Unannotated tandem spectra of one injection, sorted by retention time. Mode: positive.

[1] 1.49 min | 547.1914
337.104:10000
338.109:2676
233.075:1528
339.102:616
365.133:461

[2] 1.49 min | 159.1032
141.106:10000
141.079:7939
118.980:7352
105.029:5000

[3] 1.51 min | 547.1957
337.101:10000
338.103:1604
233.077:1515
337.038:761
337.003:605

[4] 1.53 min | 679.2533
365.135:10000
337.097:2915
366.141:1887
338.114:1135
365.054:607
367.149:462

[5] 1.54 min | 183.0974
183.099:10000
165.068:1231
123.080:1144
159.962:1144
97.975:907
166.088:842
167.100:842
141.957:562
160.022:238

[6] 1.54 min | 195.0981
176.098:10000
178.074:8849
172.807:7112
163.030:5385

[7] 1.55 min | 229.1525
229.151:10000
149.062:5000
212.112:4341
211.095:4009
141.011:3774
211.058:3208
186.911:2878
165.007:2688
129.129:2595
105.036:1981
186.031:1981
182.919:1934
159.131:1792
195.075:1792
156.111:1746
207.052:1462
149.043:944

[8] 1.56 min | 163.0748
105.033:10000
145.080:2923
106.038:1516

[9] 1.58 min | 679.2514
365.135:10000
337.100:4331
366.136:1884
338.099:688
339.115:590
367.132:514
337.052:464

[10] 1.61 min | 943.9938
943.995:10000
594.649:2995
308.991:1738
383.025:1605
413.168:1551
287.076:1498
597.066:1390
528.027:1257
490.167:1150
793.152:1096
426.920:1070
253.967:989
685.016:989
545.971:963
628.325:963
605.169:936
596.301:909
506.152:882
537.065:882
369.165:802
542.971:802
789.984:722

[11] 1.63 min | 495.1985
337.107:10000
338.109:1680
337.046:1167
319.228:894
329.188:567
339.095:545
285.166:534
317.098:534
270.142:523
301.061:512
267.020:502
323.199:502
252.951:491
244.069:469
247.084:469
280.066:436
493.295:436
285.058:403

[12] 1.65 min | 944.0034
943.993:10000
365.104:1791
181.086:1256
543.271:1000
873.269:1000
295.166:977
575.163:861
627.977:861
769.107:814
775.356:814
923.500:790
236.090:767
382.807:767
365.135:744
725.130:744
337.086:651
787.208:651
259.093:628
611.997:628
941.404:628
751.015:581
564.956:558

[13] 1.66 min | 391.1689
233.072:10000
296.084:2314
234.092:2029
389.179:1971
167.033:1943
227.161:1886
149.001:1743
252.066:1743
195.093:1515
175.034:1458
261.092:1428
233.141:1400
365.164:1229
181.076:1143
347.137:1143
149.028:1086
389.262:1028
389.119:972
122.060:943
331.068:943
229.001:743
285.060:657

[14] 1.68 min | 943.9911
943.996:10000
596.997:1231
338.089:1063
663.321:1045
906.991:952
842.408:858
573.221:840
770.214:840
360.148:802
746.873:802
381.108:746
424.106:746
181.078:671
364.937:671
364.115:653
507.157:653
350.067:634
735.032:634
411.042:616
368.124:597
415.147:578
633.239:560

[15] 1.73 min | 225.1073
159.102:10000
107.048:9439
207.107:8452
96.051:8171
182.991:7891
127.079:7465
207.137:6904
168.088:3522

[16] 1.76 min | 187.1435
187.145:10000
103.045:3228
129.059:2781
164.976:2512
169.087:2377
163.101:2152
122.109:2063
107.082:2018
159.945:1749
101.027:762

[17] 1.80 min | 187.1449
143.068:10000
125.080:7952
169.132:7831
124.106:6988
127.063:6265
169.086:4458
168.095:4337
94.040:3253

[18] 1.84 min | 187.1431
187.142:10000
168.107:1426
171.036:928
145.085:636
169.121:619

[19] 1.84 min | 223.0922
223.092:10000
120.082:1625
204.047:1354
180.990:1125
181.054:1000
199.074:896
219.053:875
207.142:771

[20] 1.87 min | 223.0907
223.090:10000
207.093:863
217.071:808
149.098:781
199.044:767
197.126:685
205.089:644
219.041:630
98.067:548
164.071:397
219.013:370

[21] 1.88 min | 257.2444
257.244:10000
96.086:2566
205.163:2095
95.085:1858
121.100:1652
147.084:1652
235.088:1652
240.085:1534
193.098:1504
212.019:1475
233.068:1445
158.124:1416
217.024:1239
239.155:1239
107.049:1210
110.052:1062
132.096:944
111.067:590
229.076:590

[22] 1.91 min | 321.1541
321.153:10000
145.086:2871
304.112:2839
276.126:2549
299.126:2225
256.173:2032
293.043:1838
137.090:1807
304.150:1742
153.051:1677
303.148:1613
139.036:1484
278.912:1484
319.087:1420
263.006:1387
285.160:1355
311.027:1290
211.061:1226
189.100:1194
303.128:1000
319.217:806

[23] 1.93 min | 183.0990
183.099:10000
125.063:2460
93.070:2003
123.081:1661
165.072:1515
94.081:1433
159.963:1157
138.101:1124
92.044:1108
95.049:994
137.096:847
165.104:847
139.040:814
147.076:798
154.905:651
95.071:586
99.050:554
161.043:195

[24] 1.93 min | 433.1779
233.076:10000
234.085:3198
223.090:1676
225.110:1345
261.109:1014
223.150:904
224.099:893
189.121:871
302.129:860
235.122:771
274.956:739
385.127:739
143.091:717
413.200:717
212.140:695
282.080:684
433.183:684
236.137:662
257.013:662
191.063:595
184.140:584
200.128:584

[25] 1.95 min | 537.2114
337.101:10000
338.105:2275
365.142:1537
225.116:1288
223.092:959
366.141:900
223.142:615
325.198:534
339.117:496
258.105:469
534.195:464
268.106:431
467.198:410

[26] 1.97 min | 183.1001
183.099:10000
159.967:3518
165.092:3071
95.083:1599
125.140:1322
113.962:1279
123.081:1279
166.094:1279
83.953:1109
88.063:1109
99.045:1066
147.083:1066
97.068:1045
125.037:981
159.843:853
125.051:831
155.110:746
138.076:533
125.121:256
137.092:256

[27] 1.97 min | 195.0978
195.094:10000
167.109:2435
188.982:1537
178.996:1111

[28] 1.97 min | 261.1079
261.110:10000
171.097:544
169.017:380
181.026:358
243.139:351
169.192:330
146.058:322
219.102:301
105.026:279
181.085:265
234.127:208
225.106:186
221.070:179
247.102:122

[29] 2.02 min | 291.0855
291.082:10000
123.045:5273
165.057:4922
207.071:4666
147.044:2354
140.037:2274
139.040:2157
273.069:1530
255.168:1392
93.033:1372
114.057:1313
280.069:1294
151.024:1274
120.067:1216
254.102:1177
185.112:1118
153.035:1078
166.056:1078
217.015:1059
178.041:1039
275.162:1039
208.067:1020

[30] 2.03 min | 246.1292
132.029:10000
159.074:3994
200.135:3083
210.050:2759
115.072:2371
139.115:1948
126.044:1851
199.173:1851
134.024:1818
86.092:1753
211.121:1721
191.118:1655
229.150:1624
244.086:1526
229.129:1364
201.855:1169
121.067:1071
140.139:1006
210.088:942

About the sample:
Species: Homo sapiens
Acquired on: maXis
Study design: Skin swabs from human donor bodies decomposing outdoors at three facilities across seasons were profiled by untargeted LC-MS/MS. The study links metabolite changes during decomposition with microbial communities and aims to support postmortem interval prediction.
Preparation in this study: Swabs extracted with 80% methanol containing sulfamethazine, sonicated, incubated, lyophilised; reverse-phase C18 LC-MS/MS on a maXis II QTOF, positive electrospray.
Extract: 80% methanol
Clinical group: deceased
Method: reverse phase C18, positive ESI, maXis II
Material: skin swab
Treatment: decomposition of donor body outdoors
Data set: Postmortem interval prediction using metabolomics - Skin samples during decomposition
